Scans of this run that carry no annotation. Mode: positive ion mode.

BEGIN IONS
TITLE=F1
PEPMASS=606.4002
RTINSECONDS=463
100.111 329
102.066 115
114.090 633
118.068 290
124.080 96
133.085 173
142.086 999
143.089 82
196.133 80
217.137 116
231.152 166
245.132 75
255.170 177
259.148 231
372.231 968
373.235 180
485.315 286
486.319 79
END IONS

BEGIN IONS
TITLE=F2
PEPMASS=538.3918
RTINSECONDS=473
100.111 456
102.066 926
114.091 167
117.090 125
124.080 652
128.106 148
133.086 999
142.085 223
146.092 163
155.099 213
156.101 251
177.112 366
199.180 94
210.147 89
224.165 91
227.174 112
340.260 133
354.273 177
END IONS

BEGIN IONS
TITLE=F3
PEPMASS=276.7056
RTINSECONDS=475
100.074 45
114.090 248
115.093 35
142.085 40
150.129 385
182.117 36
185.164 232
191.085 36
192.093 321
196.133 92
203.085 115
205.100 137
208.088 58
213.160 165
220.088 999
235.113 144
236.084 64
263.108 49
END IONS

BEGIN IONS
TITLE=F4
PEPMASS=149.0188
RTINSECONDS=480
95.058 47
101.003 82
103.054 385
104.072 47
105.986 54
109.004 54
111.046 84
111.102 67
116.909 52
121.036 999
121.072 62
122.034 93
131.050 112
132.049 50
134.062 62
134.984 58
135.008 56
149.023 620
END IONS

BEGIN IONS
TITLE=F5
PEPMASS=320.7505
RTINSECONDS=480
95.084 66
104.052 56
109.100 40
129.101 339
130.086 43
130.105 37
147.113 62
149.022 51
150.057 38
162.974 85
195.151 39
245.078 999
246.082 210
258.181 73
275.209 172
311.752 109
312.248 41
320.754 194
END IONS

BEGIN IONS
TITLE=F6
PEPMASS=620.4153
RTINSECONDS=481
100.111 227
102.066 460
114.090 589
118.068 129
124.080 377
128.106 103
133.085 612
142.086 999
144.076 89
146.093 213
155.098 96
156.102 146
177.112 213
259.148 156
269.187 106
372.231 229
386.247 265
499.330 135
END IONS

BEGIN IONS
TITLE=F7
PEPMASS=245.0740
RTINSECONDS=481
109.100 216
111.998 385
115.053 472
120.082 763
121.093 250
123.004 209
151.006 324
152.946 250
154.073 270
184.206 999
185.212 223
186.009 310
202.079 250
203.086 283
204.094 223
207.084 250
225.034 230
229.105 243
END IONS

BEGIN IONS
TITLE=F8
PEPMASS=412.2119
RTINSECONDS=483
95.084 374
100.111 999
122.058 143
129.102 362
130.064 176
165.065 966
185.162 127
203.087 160
210.148 263
213.160 280
221.092 270
227.176 157
234.180 141
249.088 176
251.173 132
326.248 197
330.209 247
340.262 202
END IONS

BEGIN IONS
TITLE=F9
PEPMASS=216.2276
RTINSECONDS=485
97.099 231
105.068 55
111.114 56
126.010 44
137.028 47
146.058 107
149.020 49
155.062 58
167.076 47
178.077 58
179.092 56
189.071 64
191.085 455
192.094 128
198.221 999
199.227 176
202.077 54
208.088 38
END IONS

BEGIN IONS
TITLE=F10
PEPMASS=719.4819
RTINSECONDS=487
100.111 206
102.066 292
118.068 146
124.080 281
133.085 548
146.093 141
177.112 189
185.164 127
210.148 158
213.159 249
227.175 213
326.244 999
327.247 161
340.260 563
341.263 135
372.231 174
453.343 645
454.347 160
END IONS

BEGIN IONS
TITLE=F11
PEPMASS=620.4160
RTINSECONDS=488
102.066 740
117.090 132
120.080 75
124.080 581
131.069 84
133.085 999
134.088 65
142.086 76
144.076 137
146.093 320
155.098 156
166.090 104
168.107 129
177.112 360
199.181 63
221.139 84
227.175 129
233.164 63
END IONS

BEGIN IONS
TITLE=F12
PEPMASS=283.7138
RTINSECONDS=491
100.111 493
101.114 53
114.090 129
150.129 113
157.137 99
185.165 65
191.086 55
192.093 358
193.097 85
196.132 46
203.085 143
204.091 59
205.100 169
210.149 63
213.159 114
220.088 999
221.092 173
235.111 153
END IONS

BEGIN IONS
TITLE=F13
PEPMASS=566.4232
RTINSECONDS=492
102.066 858
124.080 595
133.085 999
142.086 92
144.076 112
146.093 290
155.099 134
166.090 98
168.106 106
177.112 221
196.133 234
210.148 551
213.160 104
326.243 447
327.248 107
340.259 211
453.345 147
566.427 207
END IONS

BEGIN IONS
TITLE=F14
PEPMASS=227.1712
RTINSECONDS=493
109.095 108
114.090 134
117.933 88
121.065 101
124.024 88
125.069 127
126.967 144
134.952 101
145.931 153
149.023 999
150.026 294
168.136 144
181.095 124
202.080 186
211.146 101
212.103 95
212.239 395
224.164 121
END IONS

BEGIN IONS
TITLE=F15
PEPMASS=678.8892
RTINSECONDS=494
102.066 422
117.090 154
124.080 523
133.085 999
144.076 170
146.093 414
155.098 195
168.107 145
177.112 488
188.102 135
199.126 121
221.138 194
312.229 127
326.243 142
356.218 158
469.301 137
674.845 188
675.347 122
END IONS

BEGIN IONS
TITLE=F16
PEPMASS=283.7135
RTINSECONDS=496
100.111 214
117.069 168
150.129 97
174.055 360
189.078 535
190.080 98
192.093 266
203.086 242
204.092 108
205.101 232
220.088 988
220.111 408
221.092 165
221.115 118
235.112 134
248.107 999
249.110 300
280.133 356
END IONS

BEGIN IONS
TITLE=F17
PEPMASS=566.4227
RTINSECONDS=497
102.066 736
117.091 146
124.080 596
131.069 89
133.085 999
142.086 81
144.076 156
146.093 345
155.098 119
166.089 155
168.107 104
177.112 368
188.102 83
210.149 274
213.159 73
221.139 71
326.244 260
566.426 108
END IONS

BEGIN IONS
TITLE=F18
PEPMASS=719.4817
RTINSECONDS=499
100.111 216
114.090 145
118.068 424
133.085 253
142.086 259
196.133 179
210.149 264
217.136 241
231.153 175
245.132 264
259.147 199
358.216 999
359.219 203
372.232 863
373.234 201
485.315 732
486.319 193
598.399 216
END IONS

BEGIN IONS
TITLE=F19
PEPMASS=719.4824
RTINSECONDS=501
102.066 71
118.068 193
124.080 81
133.085 150
142.086 97
177.112 61
196.133 100
210.149 160
217.137 215
245.132 237
358.216 999
359.219 208
372.231 165
471.300 213
472.304 71
485.315 275
486.319 79
598.399 142
END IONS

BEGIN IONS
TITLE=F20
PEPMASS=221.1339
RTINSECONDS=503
105.068 280
114.965 96
118.924 96
119.048 102
121.027 174
134.954 267
142.040 125
149.022 999
150.028 179
165.026 96
165.070 219
166.071 131
189.068 118
190.076 128
191.085 745
192.094 331
193.076 139
193.093 88
END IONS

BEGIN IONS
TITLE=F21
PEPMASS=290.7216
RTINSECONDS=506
100.111 999
101.114 87
114.089 58
128.107 45
129.102 33
157.137 151
164.145 62
185.164 75
196.133 26
199.179 91
210.150 66
213.158 61
224.165 30
226.031 26
227.175 39
274.034 61
288.200 32
288.290 72
END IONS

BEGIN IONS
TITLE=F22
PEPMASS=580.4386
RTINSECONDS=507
100.111 290
102.066 699
117.090 130
124.079 524
133.085 999
134.088 84
142.086 75
144.076 107
146.093 339
155.099 182
168.106 77
177.112 348
210.149 542
211.152 77
221.139 85
340.259 487
341.263 116
580.441 181
END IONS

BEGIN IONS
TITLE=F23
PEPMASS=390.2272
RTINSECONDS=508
114.090 410
142.086 248
150.129 377
164.127 42
166.053 42
185.165 278
196.133 476
197.137 46
213.160 321
220.168 655
227.176 33
235.180 202
255.171 34
276.710 266
277.211 76
308.223 45
326.244 999
327.247 169
END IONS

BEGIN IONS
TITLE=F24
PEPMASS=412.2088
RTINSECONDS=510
100.111 334
114.090 141
118.068 999
142.086 227
185.165 274
196.134 177
213.159 450
228.105 136
235.179 172
236.154 297
270.218 469
292.697 207
326.241 90
348.212 132
358.215 469
359.219 190
409.293 361
410.296 101
END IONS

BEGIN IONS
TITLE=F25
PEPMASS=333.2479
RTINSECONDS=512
114.091 141
129.102 133
142.087 273
150.130 370
171.152 79
185.165 200
196.132 350
199.144 76
213.159 266
220.168 999
235.178 99
260.196 73
264.100 160
274.085 73
276.708 483
277.710 89
326.243 975
327.247 291
END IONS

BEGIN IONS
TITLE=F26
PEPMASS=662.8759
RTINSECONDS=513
102.067 454
117.090 147
124.080 515
133.085 999
144.076 162
146.093 345
155.098 229
166.090 201
168.107 173
177.112 494
221.138 201
225.123 232
243.135 167
314.208 164
328.223 167
342.202 501
356.218 360
455.285 445
END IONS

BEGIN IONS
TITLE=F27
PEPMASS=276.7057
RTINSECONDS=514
131.086 58
142.040 41
190.076 34
191.087 74
192.093 446
193.099 31
202.078 32
203.086 201
204.094 62
205.101 185
218.189 398
219.194 70
220.088 999
221.094 56
231.081 61
235.111 145
260.202 142
261.204 42
END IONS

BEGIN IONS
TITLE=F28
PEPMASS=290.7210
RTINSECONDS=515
99.080 116
100.111 120
105.069 999
106.073 106
122.095 211
150.127 26
168.101 132
173.108 53
191.118 519
192.121 56
211.143 23
END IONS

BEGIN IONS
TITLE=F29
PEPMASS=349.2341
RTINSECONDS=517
100.111 999
101.114 38
105.069 49
114.090 34
122.095 32
142.084 35
150.130 84
157.137 30
185.164 61
210.149 102
213.160 55
227.175 262
236.153 33
249.195 83
290.725 58
326.243 228
327.247 50
340.258 116
END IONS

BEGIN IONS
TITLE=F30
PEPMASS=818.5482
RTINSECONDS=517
118.068 81
133.085 49
142.085 48
177.112 23
196.133 174
217.137 164
227.175 25
245.132 175
358.216 999
359.219 180
360.215 41
471.299 449
472.302 122
473.300 26
584.382 163
585.387 62
697.467 50
698.469 24
END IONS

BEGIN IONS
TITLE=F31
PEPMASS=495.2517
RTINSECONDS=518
97.100 42
109.100 27
118.031 265
121.100 37
133.085 27
134.026 544
135.116 31
136.042 999
137.046 31
191.180 49
209.189 41
326.215 68
344.225 348
345.228 69
362.235 493
363.238 88
364.234 30
495.256 31
END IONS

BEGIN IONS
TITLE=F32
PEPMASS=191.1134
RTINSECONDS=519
97.969 160
103.053 555
105.068 999
106.050 151
106.072 253
107.047 160
107.058 213
112.000 164
114.090 280
116.005 146
121.087 249
130.055 146
143.991 138
152.095 142
163.088 195
164.097 151
164.111 324
189.069 178
END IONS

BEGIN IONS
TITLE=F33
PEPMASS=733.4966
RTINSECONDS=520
102.066 163
114.090 207
118.068 292
124.080 135
133.085 267
142.086 390
177.113 178
210.149 263
217.137 257
245.132 232
259.148 164
358.216 999
359.219 191
372.232 695
373.236 147
485.315 545
486.318 197
612.415 204
END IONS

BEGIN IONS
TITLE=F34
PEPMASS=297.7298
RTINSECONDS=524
100.111 999
101.116 59
114.091 47
128.105 59
129.100 38
157.137 35
164.145 106
185.165 44
196.130 30
199.180 77
210.150 45
213.160 45
220.086 35
221.096 43
227.175 79
260.120 44
269.128 114
281.127 47
END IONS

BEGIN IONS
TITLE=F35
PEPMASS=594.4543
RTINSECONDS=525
99.079 90
102.066 654
115.074 90
117.090 118
124.080 514
131.069 70
133.085 999
134.089 64
144.076 132
146.094 263
155.099 149
157.122 69
166.090 106
168.107 91
177.112 338
188.103 64
221.138 67
224.164 84
END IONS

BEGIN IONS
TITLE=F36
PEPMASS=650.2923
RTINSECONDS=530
99.079 57
102.066 710
115.074 64
117.090 138
124.080 538
131.069 78
133.085 999
134.089 52
144.077 168
146.093 322
155.098 148
166.090 143
168.107 110
177.112 360
188.103 77
190.119 62
210.117 82
221.138 71
END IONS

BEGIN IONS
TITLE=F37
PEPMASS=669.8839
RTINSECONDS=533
129.101 233
133.086 104
172.133 119
182.118 80
200.128 205
239.139 244
257.150 136
328.223 402
329.182 99
356.218 999
357.221 185
370.234 90
469.301 645
470.305 149
570.328 247
570.830 152
582.385 76
669.889 108
END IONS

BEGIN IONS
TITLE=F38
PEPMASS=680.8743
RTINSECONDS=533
102.067 494
124.080 403
129.102 345
133.085 814
146.093 410
172.133 254
177.112 414
200.128 323
239.139 261
253.155 343
271.165 236
328.223 353
356.218 975
370.233 573
469.301 494
483.318 296
581.320 403
680.879 999
END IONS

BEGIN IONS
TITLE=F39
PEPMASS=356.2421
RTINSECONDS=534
100.111 999
101.114 66
105.068 53
128.106 53
157.138 104
199.179 55
205.101 57
210.149 158
213.158 47
220.090 78
227.174 85
234.183 338
236.154 73
249.196 147
297.734 106
340.261 272
342.265 50
354.274 53
END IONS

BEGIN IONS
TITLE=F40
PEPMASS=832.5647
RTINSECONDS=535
114.090 47
118.067 118
142.086 112
196.133 148
210.149 99
217.137 168
245.132 199
358.216 999
359.219 190
360.214 49
372.231 120
471.299 441
472.302 137
485.315 118
486.318 43
584.382 87
598.399 118
711.481 59
END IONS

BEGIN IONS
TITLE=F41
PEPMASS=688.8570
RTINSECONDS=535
102.066 456
117.090 228
124.080 559
133.085 999
144.077 141
146.093 262
155.098 198
166.089 210
168.107 147
177.112 484
199.125 136
210.116 106
221.138 185
253.155 183
326.243 179
340.260 108
370.232 252
688.862 633
END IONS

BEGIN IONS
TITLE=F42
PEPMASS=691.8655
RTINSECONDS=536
102.066 397
117.090 325
124.080 454
133.085 999
144.076 210
146.093 291
155.099 164
166.090 159
168.106 193
177.112 470
188.104 200
199.125 116
221.139 209
370.233 117
688.863 258
689.366 209
689.862 147
691.870 262
END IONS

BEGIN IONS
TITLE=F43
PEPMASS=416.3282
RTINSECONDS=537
95.085 103
100.111 999
114.090 132
118.068 241
119.085 691
135.081 78
142.086 101
149.022 75
166.116 114
191.118 175
196.133 120
217.137 128
219.113 170
236.154 290
245.132 97
249.196 83
292.695 134
358.216 326
END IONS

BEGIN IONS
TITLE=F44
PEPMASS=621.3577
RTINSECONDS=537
99.079 83
102.066 478
117.090 203
124.080 471
133.085 999
144.076 203
146.093 347
155.099 220
157.122 69
166.090 163
168.107 109
177.112 503
188.103 123
190.120 83
199.125 109
210.116 101
221.138 177
232.129 76
END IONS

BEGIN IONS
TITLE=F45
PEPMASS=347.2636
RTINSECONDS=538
100.111 999
114.091 128
128.106 110
129.102 56
142.086 102
150.129 62
157.137 140
185.164 53
199.179 77
210.147 71
213.162 44
227.174 224
234.184 100
290.725 174
291.227 144
326.246 50
340.260 367
341.263 108
END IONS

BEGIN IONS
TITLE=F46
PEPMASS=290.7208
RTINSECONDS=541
100.111 565
105.068 284
107.085 397
111.090 109
112.005 140
114.089 137
114.993 109
115.055 234
117.069 240
118.071 144
129.100 203
166.088 137
185.164 115
191.088 150
193.133 115
219.080 172
274.252 999
275.258 137
END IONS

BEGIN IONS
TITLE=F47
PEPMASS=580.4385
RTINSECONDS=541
99.079 82
102.066 687
113.059 59
115.074 64
117.090 135
124.080 727
131.069 60
133.085 999
134.089 69
144.076 193
146.093 287
155.098 165
157.122 43
166.089 112
168.107 115
177.112 354
188.104 61
221.138 85
END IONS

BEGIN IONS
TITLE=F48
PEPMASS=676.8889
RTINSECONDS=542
99.079 156
102.066 485
117.090 218
124.080 531
133.085 999
144.076 216
146.093 312
155.098 232
157.121 131
166.090 167
168.107 159
177.112 525
188.103 147
199.125 133
210.116 95
221.139 173
356.217 131
469.301 91
END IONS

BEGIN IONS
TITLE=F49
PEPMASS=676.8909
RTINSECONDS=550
102.066 177
117.090 200
124.080 197
129.101 157
133.085 478
143.117 98
146.092 134
177.112 251
214.144 122
253.154 495
271.165 273
329.181 120
342.239 370
370.233 999
371.237 179
483.317 482
484.320 123
570.329 111
END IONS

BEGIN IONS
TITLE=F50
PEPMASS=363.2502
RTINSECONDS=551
95.084 512
100.110 398
104.051 710
107.049 282
109.100 323
129.101 136
133.030 573
134.033 138
150.058 999
151.146 175
175.147 182
195.063 133
281.098 144
311.667 149
329.672 205
330.183 181
338.685 201
339.185 201
END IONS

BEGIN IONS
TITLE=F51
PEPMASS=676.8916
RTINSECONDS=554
102.066 128
124.080 150
133.085 307
143.117 108
146.093 88
177.112 150
182.117 99
200.128 113
253.154 693
254.158 103
271.165 431
342.239 270
370.234 999
371.237 177
483.317 495
484.321 135
577.336 186
577.837 103
END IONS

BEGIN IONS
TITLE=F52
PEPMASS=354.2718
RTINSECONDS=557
100.111 999
101.113 103
105.032 100
129.102 161
130.049 198
142.083 97
156.101 166
157.137 152
199.180 119
221.097 78
227.176 189
234.182 352
235.113 98
297.731 198
340.258 306
350.229 87
352.262 347
354.274 113
END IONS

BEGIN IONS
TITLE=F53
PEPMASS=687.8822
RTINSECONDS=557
99.079 135
102.066 379
117.090 252
124.080 450
133.085 999
144.076 183
146.093 278
155.098 200
157.122 103
166.090 162
168.107 174
177.112 471
188.103 134
190.119 86
199.125 107
221.138 193
370.233 167
687.885 137
END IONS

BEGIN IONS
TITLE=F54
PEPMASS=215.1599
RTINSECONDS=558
105.034 409
105.069 231
107.085 192
114.090 192
130.987 202
132.976 202
150.986 423
157.042 246
160.979 187
162.982 280
174.003 315
176.000 202
176.996 231
179.084 212
189.071 207
190.986 271
191.085 999
192.091 350
END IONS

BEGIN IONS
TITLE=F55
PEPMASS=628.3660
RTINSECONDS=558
102.066 447
117.090 202
124.080 501
133.085 999
144.076 145
146.093 304
155.098 206
166.090 140
168.107 172
177.112 501
188.103 110
190.120 77
199.125 121
221.138 156
232.129 95
253.154 87
265.165 73
370.234 108
END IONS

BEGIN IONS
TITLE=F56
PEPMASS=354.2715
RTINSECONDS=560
100.111 999
105.031 90
114.091 121
128.106 159
150.130 91
185.164 97
199.181 82
203.084 98
205.094 91
210.149 202
213.158 120
220.087 120
227.176 457
263.103 84
290.725 315
291.223 121
326.245 218
340.259 215
END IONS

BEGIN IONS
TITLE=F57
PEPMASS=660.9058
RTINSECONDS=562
102.066 477
117.090 229
124.080 541
131.069 96
133.085 999
144.076 113
146.093 352
155.098 219
166.089 133
168.107 146
177.112 461
188.103 98
190.119 89
199.125 151
210.115 70
221.138 177
254.142 66
265.164 75
END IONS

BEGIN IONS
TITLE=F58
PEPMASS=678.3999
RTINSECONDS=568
133.085 66
187.039 127
203.085 127
205.101 50
219.080 189
231.080 244
232.084 52
247.075 87
259.111 90
265.086 849
266.089 161
293.081 772
294.084 148
328.223 53
339.122 999
340.126 231
356.218 125
469.301 77
END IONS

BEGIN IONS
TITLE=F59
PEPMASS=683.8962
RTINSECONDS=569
99.079 207
102.066 373
117.090 214
124.080 443
133.085 999
146.093 239
155.098 217
157.122 177
177.112 434
221.138 187
253.154 224
271.165 158
370.233 309
483.317 149
679.884 396
680.387 266
680.887 154
683.896 779
END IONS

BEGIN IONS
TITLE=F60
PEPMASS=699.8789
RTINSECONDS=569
99.080 23
102.066 40
117.090 27
124.079 43
133.085 111
146.093 37
157.122 35
168.107 21
177.112 64
221.138 30
361.104 999
362.108 195
363.111 30
379.115 43
699.884 43
END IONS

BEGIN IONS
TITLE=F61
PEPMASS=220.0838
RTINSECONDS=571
115.053 27
165.070 107
189.070 158
190.077 138
191.085 999
192.091 308
193.096 49
END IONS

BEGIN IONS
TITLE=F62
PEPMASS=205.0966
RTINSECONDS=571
114.045 53
115.053 62
126.046 64
127.053 358
128.061 224
142.040 61
145.064 58
155.060 471
165.070 123
178.078 212
179.083 53
189.070 336
190.077 454
191.081 72
201.070 52
202.077 918
203.085 999
205.100 554
END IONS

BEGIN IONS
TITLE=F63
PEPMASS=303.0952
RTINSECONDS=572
95.084 104
105.034 59
191.080 75
192.091 240
193.096 509
194.099 92
202.077 38
203.082 109
204.089 156
205.099 70
206.105 174
220.087 238
221.091 999
222.098 102
224.237 62
236.115 96
243.078 39
303.099 102
END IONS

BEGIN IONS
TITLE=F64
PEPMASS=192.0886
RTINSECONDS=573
115.053 73
152.061 72
163.054 22
164.061 29
165.070 503
166.073 65
176.062 30
178.077 21
188.062 27
189.070 985
190.076 533
192.092 999
END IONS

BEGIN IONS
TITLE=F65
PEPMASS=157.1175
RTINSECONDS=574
98.068 26
101.036 37
105.043 29
105.069 29
115.054 999
116.061 446
117.064 55
125.037 47
126.047 140
127.054 339
128.062 218
129.044 70
129.070 28
130.072 24
144.057 275
144.079 32
145.063 173
155.060 519
END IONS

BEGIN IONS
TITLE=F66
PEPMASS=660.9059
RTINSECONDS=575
102.067 112
124.080 138
133.086 251
143.118 130
177.112 124
182.117 128
200.129 154
253.154 669
271.165 437
329.181 123
342.238 259
370.233 999
371.237 203
469.302 570
470.304 160
561.350 193
561.852 168
658.305 188
END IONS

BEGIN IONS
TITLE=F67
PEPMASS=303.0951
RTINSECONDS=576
105.031 74
123.116 83
191.082 157
192.092 566
193.096 392
193.116 79
203.083 126
204.089 263
205.097 109
206.104 219
207.111 91
220.087 275
221.092 999
222.095 212
232.083 77
236.116 134
243.080 176
303.098 222
END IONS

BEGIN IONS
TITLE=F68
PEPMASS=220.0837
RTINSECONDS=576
115.053 22
165.070 94
189.070 131
190.077 115
191.085 999
192.091 326
193.096 46
220.087 25
END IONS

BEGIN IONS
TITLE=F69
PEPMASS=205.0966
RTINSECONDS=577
115.053 87
126.047 80
127.054 353
128.061 265
142.040 84
145.064 68
155.060 538
156.063 70
165.070 124
178.078 206
179.084 62
189.070 372
190.077 494
191.082 94
201.070 60
202.078 810
203.085 999
205.100 648
END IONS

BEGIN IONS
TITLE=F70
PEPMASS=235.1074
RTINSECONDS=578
105.032 109
115.053 253
127.053 67
155.060 80
165.070 88
189.069 69
190.078 110
191.085 819
192.093 487
193.097 36
202.078 928
203.085 741
204.091 225
205.101 136
219.080 263
220.088 999
221.093 133
231.080 94
END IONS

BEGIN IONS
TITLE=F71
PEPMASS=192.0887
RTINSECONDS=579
107.047 18
115.053 108
134.080 19
135.042 27
139.053 23
151.094 19
152.062 50
153.066 21
163.059 21
163.086 51
164.106 60
165.069 402
166.074 51
178.079 34
189.070 710
190.076 561
190.123 20
192.092 999
END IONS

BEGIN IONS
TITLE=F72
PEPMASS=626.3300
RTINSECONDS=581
99.080 29
102.066 299
115.074 35
117.090 63
124.080 270
131.069 37
133.085 409
144.076 57
146.093 114
155.098 47
166.090 42
168.106 49
177.112 136
188.102 31
199.126 29
221.139 31
598.338 29
626.334 999
END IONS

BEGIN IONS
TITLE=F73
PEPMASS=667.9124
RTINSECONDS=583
99.079 167
102.067 496
117.090 295
124.080 543
133.085 999
144.076 167
146.093 361
155.099 229
157.122 147
166.090 181
168.107 197
177.112 509
188.103 130
190.120 105
199.125 149
210.116 96
221.138 193
370.233 134
END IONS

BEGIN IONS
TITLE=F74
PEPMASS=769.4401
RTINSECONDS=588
99.079 31
102.066 87
115.075 26
117.091 68
124.080 77
133.086 175
144.076 35
146.093 47
155.099 22
166.090 43
177.112 73
188.103 22
221.138 23
396.218 999
397.221 221
398.218 44
END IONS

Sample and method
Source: Photorhabdus or Xenorhabdus
MS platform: impact
Preparation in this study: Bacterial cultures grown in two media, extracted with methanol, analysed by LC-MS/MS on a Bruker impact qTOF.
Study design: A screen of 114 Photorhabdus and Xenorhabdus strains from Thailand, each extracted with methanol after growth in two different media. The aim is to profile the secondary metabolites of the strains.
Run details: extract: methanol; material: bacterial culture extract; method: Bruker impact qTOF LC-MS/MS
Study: PhotoXeno Thai screen
Tags: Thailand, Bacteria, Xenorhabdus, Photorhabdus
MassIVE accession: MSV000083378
